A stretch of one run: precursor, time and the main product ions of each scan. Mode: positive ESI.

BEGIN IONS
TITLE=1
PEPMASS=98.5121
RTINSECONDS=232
56.9720 16
62.9911 18
63.9974 14
66.9524 16
68.9521 71
76.9990 16
77.9872 39
79.0192 14
85.0046 17
85.9696 19
86.0044 16
87.0043 100
87.9996 21
90.9476 34
92.9876 14
95.0095 68
96.0102 15
97.0101 29
END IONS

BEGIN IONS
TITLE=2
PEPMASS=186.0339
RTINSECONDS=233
68.9523 10
97.0079 59
102.9976 12
106.9782 13
108.9578 11
114.9863 15
116.9641 22
121.0080 15
123.9918 71
124.9899 41
125.9693 14
125.9881 7
133.9967 8
134.9197 13
134.9755 29
139.0186 27
143.9791 38
144.9877 21
145.0074 23
145.9859 26
148.0063 8
153.9585 8
154.9915 22
155.9715 10
163.0182 25
164.9780 26
168.9607 7
181.0284 100
END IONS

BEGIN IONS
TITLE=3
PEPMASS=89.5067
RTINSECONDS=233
55.9345 55
67.9521 12
68.9523 72
85.0003 11
86.0065 19
87.0041 100
END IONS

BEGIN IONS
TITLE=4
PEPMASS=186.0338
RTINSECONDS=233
68.9520 9
90.9472 8
97.0073 32
101.0182 8
102.9970 11
106.9786 7
107.9594 13
108.9579 8
114.9866 15
116.9643 15
121.0070 14
123.9915 45
124.9897 20
125.9690 10
134.9190 19
134.9749 18
139.0184 37
142.9803 9
143.9805 27
144.9881 16
145.0075 19
145.9861 17
148.0053 11
152.9303 8
154.9925 9
163.0178 17
164.9772 15
181.0284 100
END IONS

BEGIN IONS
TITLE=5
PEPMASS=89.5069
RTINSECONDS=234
53.9394 14
55.9349 36
56.9647 9
62.9902 13
68.9524 45
81.0357 10
86.0063 9
86.9616 14
87.0046 100
88.0045 11
END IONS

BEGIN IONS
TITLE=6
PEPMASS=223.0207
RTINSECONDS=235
61.0106 6
97.0079 34
101.0181 6
102.9968 20
116.9099 6
116.9646 12
121.0080 14
123.9915 11
124.9706 6
124.9912 10
125.9697 10
134.9186 7
134.9748 17
139.0180 47
143.9801 11
144.9869 39
145.0073 23
145.9875 8
150.9503 6
153.9933 11
154.9074 7
154.9918 8
155.9714 16
163.0183 51
164.9771 14
168.9616 15
181.0289 100
223.0212 14
END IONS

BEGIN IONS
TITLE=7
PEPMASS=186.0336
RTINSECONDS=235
46.9948 8
68.9519 14
97.0080 59
102.9985 13
107.9598 13
114.9867 13
116.9643 14
121.0068 11
123.9922 65
124.9893 40
133.9739 10
133.9970 8
134.9203 14
134.9749 34
136.0003 8
137.0386 8
139.0182 29
143.9800 30
144.9875 25
145.0080 37
145.9862 46
148.0058 9
154.9931 17
155.9714 12
157.0116 8
163.0185 28
164.9766 22
181.0290 100
END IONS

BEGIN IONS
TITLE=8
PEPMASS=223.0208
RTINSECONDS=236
97.0078 27
101.0186 8
102.9972 11
114.9867 17
120.9407 9
121.0055 13
121.0752 9
123.9904 16
135.9693 9
137.0387 9
139.0185 51
143.0665 8
143.9822 11
144.9881 56
145.0076 40
149.0145 7
152.9314 9
153.9937 22
155.9707 21
156.9653 12
158.9583 8
163.0190 35
164.9791 7
168.9612 17
174.9851 13
181.0286 100
205.0869 8
223.0198 23
END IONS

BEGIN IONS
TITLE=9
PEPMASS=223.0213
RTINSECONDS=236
90.9482 12
97.0078 11
101.0167 13
102.9972 13
107.9598 13
114.9853 16
116.9656 16
119.9788 8
123.9903 18
124.9878 10
125.9699 11
134.9751 21
139.0183 37
143.9809 9
144.9881 63
145.0072 40
150.9521 17
153.9936 20
154.9909 21
163.0175 33
163.9741 9
164.9765 13
168.9623 9
181.0285 100
181.9774 12
194.9760 9
204.0447 11
223.0200 21
END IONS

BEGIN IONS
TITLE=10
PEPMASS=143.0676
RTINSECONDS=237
44.9787 15
45.9871 19
46.9949 24
55.9349 10
62.0186 24
62.9899 9
88.9677 12
90.9480 53
97.0077 100
100.0753 17
102.9963 11
104.9829 8
106.9780 39
108.9582 97
113.9639 11
114.9862 25
116.9092 18
120.0241 13
121.0079 16
123.9916 85
125.9596 26
126.9698 49
127.9878 9
131.9737 18
132.9572 11
134.9192 53
138.9528 9
139.0186 77
END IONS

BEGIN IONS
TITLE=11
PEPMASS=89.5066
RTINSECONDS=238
47.0041 7
53.9388 11
55.9338 75
68.9527 41
77.9567 7
86.0061 14
87.0042 100
88.0066 13
END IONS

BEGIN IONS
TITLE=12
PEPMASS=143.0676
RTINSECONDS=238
46.9960 16
55.9344 18
61.0106 12
62.9903 8
72.9362 8
90.9478 29
97.0080 71
99.0130 7
100.0750 21
101.0036 9
102.9977 8
106.9793 22
108.9587 100
109.0096 7
114.9851 13
115.9771 10
116.9090 22
120.9884 8
121.0076 7
122.9726 11
123.9914 64
125.9601 11
126.9686 47
127.9883 16
131.9746 8
132.9588 10
134.9193 47
139.0181 60
END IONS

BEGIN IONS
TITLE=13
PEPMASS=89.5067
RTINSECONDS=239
54.0332 8
55.9341 45
57.9351 21
59.9306 7
68.9518 47
86.0063 9
86.9570 8
87.0042 100
88.0032 13
END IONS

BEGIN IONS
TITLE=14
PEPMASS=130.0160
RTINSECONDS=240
46.9950 80
55.9340 45
62.0186 53
62.9895 68
66.9510 22
68.9517 94
71.9293 21
78.0138 30
90.9475 21
97.0090 35
99.9469 21
104.9746 23
105.9993 25
106.9909 42
107.9508 24
108.0152 27
108.9592 41
109.0067 28
110.0106 25
112.9548 65
113.9782 78
115.0036 23
116.9728 38
117.0050 73
122.9828 48
124.9867 31
125.9606 100
127.9893 23
END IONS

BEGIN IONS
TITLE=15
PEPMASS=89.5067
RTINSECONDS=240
55.9342 26
62.9877 11
68.9520 26
73.9361 10
77.9985 12
81.9399 10
86.9627 16
87.0045 100
END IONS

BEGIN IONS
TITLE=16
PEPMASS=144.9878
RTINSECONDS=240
44.9798 10
45.9865 9
46.9958 19
55.9336 10
62.0181 47
79.0209 8
88.9143 8
90.9480 28
97.0074 55
100.0759 10
105.9808 8
106.9788 20
108.9584 27
113.9634 8
114.9867 18
115.9767 11
116.9087 21
117.0142 7
120.0233 8
122.0180 7
122.9938 35
123.9914 100
124.9902 8
126.9681 9
127.9875 10
134.9201 36
139.0182 65
141.0139 14
END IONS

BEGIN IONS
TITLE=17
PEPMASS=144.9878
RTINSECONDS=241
44.9794 14
45.9871 10
46.9954 37
55.9331 10
61.0095 7
62.0181 54
62.9896 6
86.0035 6
90.9472 6
97.0073 50
100.0752 14
106.9794 21
108.9584 21
114.9862 13
116.9094 11
116.9808 8
121.0079 11
123.9915 96
124.9894 8
125.9610 8
125.9843 6
126.9685 9
127.9880 24
131.9747 9
133.9743 6
134.9198 48
139.0179 100
141.0147 10
END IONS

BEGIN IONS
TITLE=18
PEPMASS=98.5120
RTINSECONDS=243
44.9799 6
55.9346 16
56.9666 8
63.9973 6
77.9998 6
82.0280 6
86.0044 14
86.9466 7
87.0042 56
88.9525 6
90.9482 32
94.0112 7
95.0094 79
96.0097 100
97.0096 16
END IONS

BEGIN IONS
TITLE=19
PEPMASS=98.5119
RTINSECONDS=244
45.9742 16
53.9389 20
55.9349 21
56.0486 14
56.9642 16
67.9509 18
68.9520 41
71.9526 14
86.0041 47
87.0057 68
87.9657 13
87.9940 14
90.0011 18
90.9476 29
94.9896 21
95.0087 76
96.0098 100
96.0284 20
97.0097 14
END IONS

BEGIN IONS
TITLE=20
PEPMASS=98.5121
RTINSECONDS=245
44.9790 8
55.9344 16
68.9523 13
76.9560 5
86.0060 8
87.0044 100
90.0018 8
90.9477 28
94.0139 7
94.9678 5
95.0101 32
96.0092 65
97.0106 21
END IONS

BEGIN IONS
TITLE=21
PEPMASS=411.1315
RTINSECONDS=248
61.0109 6
90.9470 6
99.9600 4
134.9559 57
150.9508 5
150.9694 5
152.9663 26
162.9366 4
165.0362 4
179.0528 4
196.9176 18
201.0184 4
255.1045 7
271.0980 8
272.1191 4
273.1125 5
274.9303 7
291.1245 7
309.1335 4
324.9473 5
333.0440 6
333.1169 35
335.1676 8
351.1288 100
352.1314 20
353.1272 9
371.0222 5
374.1430 9
END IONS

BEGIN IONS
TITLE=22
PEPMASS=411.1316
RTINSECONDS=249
61.0098 5
108.9582 5
132.9587 4
134.9561 37
150.9521 15
152.9476 5
152.9663 29
168.9618 4
176.9854 4
179.0509 6
194.9172 5
196.9168 7
205.0653 6
255.1060 7
274.9299 8
291.1233 5
309.1352 4
333.1166 25
333.1686 6
334.1220 5
335.1658 8
351.1283 100
352.1302 17
353.1278 9
369.2024 4
371.0245 8
374.1452 10
375.1485 4
END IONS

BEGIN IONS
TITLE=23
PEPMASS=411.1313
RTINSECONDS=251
79.0210 4
108.9577 3
134.9563 30
135.9586 3
152.9674 21
159.0090 3
162.9671 3
168.9624 9
194.9173 3
196.9179 10
207.0827 4
251.0747 5
253.0857 3
271.0980 16
273.1149 3
274.9687 3
291.1233 8
309.1355 6
333.1182 26
333.1503 6
334.1214 9
335.1186 3
351.1276 100
352.1315 12
353.1283 8
371.0235 5
374.1476 8
375.1453 3
END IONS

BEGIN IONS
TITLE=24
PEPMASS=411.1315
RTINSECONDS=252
61.0112 6
130.9791 4
134.9560 24
136.9518 4
139.0202 3
140.9704 4
148.9893 4
150.9512 3
151.9773 4
152.9665 13
167.9836 4
168.9621 8
175.9840 6
177.0361 4
196.9172 6
251.0740 4
271.0964 6
274.9299 6
291.1293 4
333.1169 32
333.1482 6
335.1133 4
349.1299 5
351.1283 100
352.1297 22
353.1284 4
366.1463 6
374.1447 5
END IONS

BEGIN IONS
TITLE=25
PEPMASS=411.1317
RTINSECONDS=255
134.9565 38
137.0590 4
144.9951 4
152.9667 15
153.9698 5
154.9937 4
161.0171 3
164.0134 4
165.0347 4
168.9604 5
194.9743 4
196.9171 12
227.0556 3
233.0497 3
253.0915 4
269.0826 9
271.0998 5
272.1082 3
291.1220 11
309.1338 5
333.0811 4
333.1184 26
334.1227 4
347.1859 5
351.1283 100
352.1320 30
353.1236 8
374.1440 12
END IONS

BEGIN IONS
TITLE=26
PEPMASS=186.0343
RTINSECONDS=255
97.0078 100
101.0170 7
102.9974 13
107.9584 11
115.9841 9
116.9084 6
121.0083 16
123.0030 6
123.9918 34
124.9907 12
125.9687 8
134.9205 9
134.9752 26
137.0408 8
139.0182 41
142.9810 6
143.9813 16
144.9875 14
145.0070 24
145.9874 13
148.0082 8
152.9310 8
154.9933 8
155.9702 7
162.0339 16
163.0180 46
164.9776 11
181.0295 79
END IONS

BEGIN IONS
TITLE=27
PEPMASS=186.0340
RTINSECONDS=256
62.0192 6
68.9523 9
90.9490 6
97.0076 45
101.0183 7
102.9969 6
107.9576 6
108.9590 10
114.9860 6
116.9632 5
121.0077 10
122.9928 5
123.9909 17
124.9903 14
127.9882 5
134.9746 15
137.0388 8
139.0181 34
143.9813 15
144.9882 8
145.0074 21
145.9856 12
148.0080 5
154.9913 8
162.0343 14
163.0188 26
164.9772 13
181.0286 100
END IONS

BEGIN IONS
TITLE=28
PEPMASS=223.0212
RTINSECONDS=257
90.9468 7
97.0077 33
116.9652 11
119.0488 7
119.9778 7
121.0084 28
123.9923 11
124.9905 7
138.9503 9
139.0189 32
143.9794 20
144.9879 23
145.0081 27
145.9866 10
150.9506 12
153.9928 16
154.9897 8
163.0182 32
164.9759 7
174.9846 18
177.0918 7
181.0280 100
191.9783 12
198.9854 8
199.0229 7
201.0185 9
205.0864 9
223.0217 16
END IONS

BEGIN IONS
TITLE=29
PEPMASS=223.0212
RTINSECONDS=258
97.0079 13
121.0082 10
123.9922 12
134.9740 9
137.0374 4
139.0189 21
143.9808 7
144.9875 25
145.0087 10
153.9940 7
154.9087 4
154.9929 8
158.9771 9
163.0181 17
164.9776 12
168.9622 10
174.9860 5
181.0290 100
181.9794 10
182.0340 7
191.9777 6
194.9783 6
198.9850 4
201.0178 5
204.0466 7
205.0869 5
216.9973 5
223.0219 17
END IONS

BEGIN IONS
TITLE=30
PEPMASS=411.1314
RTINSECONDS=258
90.9483 3
132.9583 3
134.9561 42
135.9573 4
142.9765 4
150.9713 4
152.9664 12
153.0080 3
179.0495 3
193.9168 4
195.9188 3
207.0816 7
227.0519 4
271.0997 4
273.1142 5
274.9311 5
291.1265 4
333.1181 21
334.1187 4
335.1209 4
335.1651 7
349.1346 4
351.1271 100
352.1312 14
374.1427 10
END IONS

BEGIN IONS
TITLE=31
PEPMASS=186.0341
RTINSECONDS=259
62.0180 6
68.9525 8
78.9972 14
97.0078 90
102.9978 10
116.9639 10
121.0076 20
123.9915 28
124.9902 18
125.0590 7
125.9692 11
127.0105 9
134.9202 7
134.9745 22
139.0186 34
143.9803 14
144.9872 10
145.0073 21
145.9857 14
153.9938 6
154.9930 9
155.9931 10
162.0334 11
163.0184 36
164.0293 7
164.9800 7
169.9617 6
181.0296 100
END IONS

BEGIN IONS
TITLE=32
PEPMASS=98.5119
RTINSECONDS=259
55.9347 16
55.9457 7
56.9644 7
68.9541 12
71.9296 14
71.9519 18
85.9628 7
86.0048 13
87.0043 100
90.9473 29
91.9588 7
94.0128 12
95.0086 17
95.9666 11
96.0099 17
97.0101 15
END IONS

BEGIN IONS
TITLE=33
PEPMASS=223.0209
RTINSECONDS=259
63.9287 9
97.0071 34
101.0193 19
102.9961 11
107.0475 9
114.9862 9
118.9696 8
121.0073 9
134.9560 12
139.0187 67
143.9815 9
144.9863 46
145.0081 26
146.9657 11
150.9512 27
152.9643 9
154.9955 9
155.9704 10
158.9769 13
163.0176 61
163.9679 10
164.9775 9
168.9617 14
181.0283 100
198.9851 10
201.0172 15
204.0444 12
223.0207 16
END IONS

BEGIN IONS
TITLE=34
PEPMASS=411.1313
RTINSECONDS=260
107.0855 3
132.9594 4
134.9558 33
138.9508 3
138.9839 4
150.9507 5
152.9680 9
165.0370 5
168.9625 5
179.0518 4
180.9935 3
195.9179 6
196.9182 7
232.9394 4
255.1066 4
271.0983 9
273.1161 4
309.1355 6
333.1193 25
335.1657 6
342.1248 4
351.1280 100
352.1322 16
353.1289 7
365.1418 6
374.1445 8
END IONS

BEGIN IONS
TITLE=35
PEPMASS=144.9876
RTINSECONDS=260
44.9797 18
45.9880 6
46.9950 24
55.9346 15
62.0188 36
62.9887 11
79.0213 6
88.9698 7
90.9475 19
97.0075 90
99.0049 8
100.0751 16
102.9968 16
106.9785 18
107.9504 7
108.9585 36
114.9866 9
116.9092 15
120.0232 8
121.0067 21
123.9916 81
124.9882 8
127.9869 11
130.9991 9
131.9755 9
134.9202 25
134.9738 6
139.0177 100
END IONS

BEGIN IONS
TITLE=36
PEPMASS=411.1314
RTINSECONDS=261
130.9781 3
134.9562 23
141.0020 3
152.9674 21
177.0365 3
194.9179 4
196.9196 5
205.0650 4
255.1054 3
271.0984 11
274.9323 3
291.1245 7
329.1753 3
333.1163 28
334.1205 7
335.1119 4
335.1651 5
351.1280 100
352.1291 14
353.1279 8
374.1435 5
END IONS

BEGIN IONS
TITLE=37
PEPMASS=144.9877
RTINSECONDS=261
44.9800 20
45.9867 12
46.9947 17
62.0182 39
68.9514 8
90.9487 10
97.0067 76
100.0752 30
106.9793 6
108.9579 22
114.9869 27
116.9087 8
116.9795 8
120.0232 12
121.0084 8
123.9911 86
124.9360 7
124.9887 8
125.9598 9
126.9685 6
127.9863 13
130.9985 13
131.9741 7
132.9242 7
134.9196 24
137.0389 11
139.0174 100
141.0137 8
END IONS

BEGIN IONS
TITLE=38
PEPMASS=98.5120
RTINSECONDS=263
44.9836 10
53.9386 11
55.9329 27
56.9654 35
62.9634 13
62.9888 11
68.9521 75
71.9519 24
77.9993 13
78.9984 10
87.0042 97
88.9528 10
90.9487 41
94.0121 11
95.0093 56
96.0087 100
97.0091 17
END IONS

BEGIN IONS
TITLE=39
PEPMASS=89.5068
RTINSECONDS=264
55.9344 22
64.9847 6
68.9514 60
72.9351 6
86.0067 11
87.0037 100
88.0025 7
END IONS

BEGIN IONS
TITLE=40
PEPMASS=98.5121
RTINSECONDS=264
55.9342 16
56.9645 18
68.9520 33
77.9579 19
83.0050 9
84.0025 11
86.0034 33
87.0035 100
88.0044 10
90.9480 39
92.9861 9
94.0122 13
95.0088 43
96.0095 88
97.0092 34
END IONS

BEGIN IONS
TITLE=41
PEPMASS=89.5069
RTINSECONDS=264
55.9339 31
67.9521 12
68.9513 66
70.9413 7
77.9577 9
84.0024 7
86.9639 18
87.0042 100
END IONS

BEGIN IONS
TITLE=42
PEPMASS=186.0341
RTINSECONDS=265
68.9519 5
78.9977 5
97.0075 69
101.0182 6
102.9966 15
106.9782 7
108.9574 6
116.9640 6
120.0236 5
121.0085 8
123.9911 6
124.9897 10
134.9745 31
137.0388 8
139.0177 45
143.9801 24
144.9872 9
145.0078 37
145.9865 14
154.9926 18
155.9900 8
162.0334 16
163.0179 37
164.9782 7
168.9624 10
181.0292 100
181.9897 5
182.0335 5
END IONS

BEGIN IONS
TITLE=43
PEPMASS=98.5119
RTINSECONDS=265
44.9912 11
55.9339 14
68.9519 38
72.0455 10
77.9995 16
86.0056 23
87.0051 100
90.0012 14
90.9473 26
94.0015 12
95.0095 60
96.0094 67
END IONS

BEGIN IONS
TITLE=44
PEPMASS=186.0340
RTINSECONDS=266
90.9475 11
97.0081 56
102.9973 14
107.0524 11
107.9592 7
108.9580 8
115.9848 8
116.9644 6
121.0079 14
123.9917 22
124.9902 21
134.9754 19
139.0190 50
143.9810 28
144.0247 6
144.9881 9
145.0077 25
145.9864 15
146.9755 6
148.0051 7
155.9708 7
162.0349 16
163.0184 34
163.9764 7
164.0310 6
164.9780 27
168.9628 9
181.0286 100
END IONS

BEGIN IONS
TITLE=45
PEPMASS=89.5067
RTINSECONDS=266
55.9347 33
57.9354 6
62.9890 3
67.9511 4
68.9516 17
75.9980 10
82.0055 5
85.0045 4
87.0039 100
END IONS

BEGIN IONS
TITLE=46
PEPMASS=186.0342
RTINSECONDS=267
97.0080 36
99.9475 5
101.0184 6
102.9983 6
107.0527 11
107.9572 7
108.9576 6
114.9871 4
116.9639 7
121.0076 14
123.9913 13
124.9892 8
125.9695 6
134.9732 9
137.0379 9
139.0182 40
143.9811 16
145.0068 18
145.9860 13
154.9930 6
162.0345 11
163.0181 35
163.9749 5
164.0303 6
164.9792 11
168.9641 5
181.0288 100
182.0330 4
END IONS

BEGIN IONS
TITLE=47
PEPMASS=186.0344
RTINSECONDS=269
90.9471 5
97.0076 56
101.0168 6
102.9975 5
106.9793 5
107.0525 17
114.9864 7
121.0075 8
123.9912 17
124.9901 14
134.9733 8
137.0376 5
139.0179 34
142.9796 5
143.9796 8
144.0229 4
144.9863 6
145.0074 31
145.9852 12
146.9830 5
148.0055 6
154.9922 7
155.9705 5
162.0343 13
163.0178 42
164.0294 5
168.9621 5
181.0290 100
END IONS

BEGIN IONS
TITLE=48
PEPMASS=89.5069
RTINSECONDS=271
55.9344 88
56.9444 15
57.9347 17
68.9528 29
72.0431 11
77.9580 28
86.0066 10
86.9626 23
87.0042 100
88.0035 23
END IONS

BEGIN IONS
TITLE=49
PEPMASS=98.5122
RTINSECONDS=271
44.9791 12
56.9646 29
68.9522 13
81.8789 11
86.0033 11
87.0044 100
88.9523 8
90.9479 25
93.0133 7
93.9548 6
94.0126 8
95.0089 45
95.9682 7
96.0087 22
END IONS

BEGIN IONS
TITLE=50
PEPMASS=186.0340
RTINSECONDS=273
61.0105 7
90.9478 7
97.0077 57
102.9973 11
106.9579 6
107.0520 12
107.9578 4
116.9089 5
116.9641 10
121.0080 17
123.9922 17
124.9887 7
125.9696 5
134.9742 11
139.0182 37
143.9807 13
145.0074 33
145.9852 12
154.9082 5
154.9915 5
155.9729 6
156.9626 5
162.0336 11
163.0183 43
164.0223 8
164.9785 8
181.0286 100
182.0314 8
END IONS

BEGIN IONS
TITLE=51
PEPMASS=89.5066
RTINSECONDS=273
53.9378 17
55.9343 69
68.9519 99
86.0058 32
86.9260 10
87.0036 100
END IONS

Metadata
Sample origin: Stereospermum acuminatissimum
Study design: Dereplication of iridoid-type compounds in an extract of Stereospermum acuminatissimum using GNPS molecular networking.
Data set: extraction of irridoids from stereospermum genus.
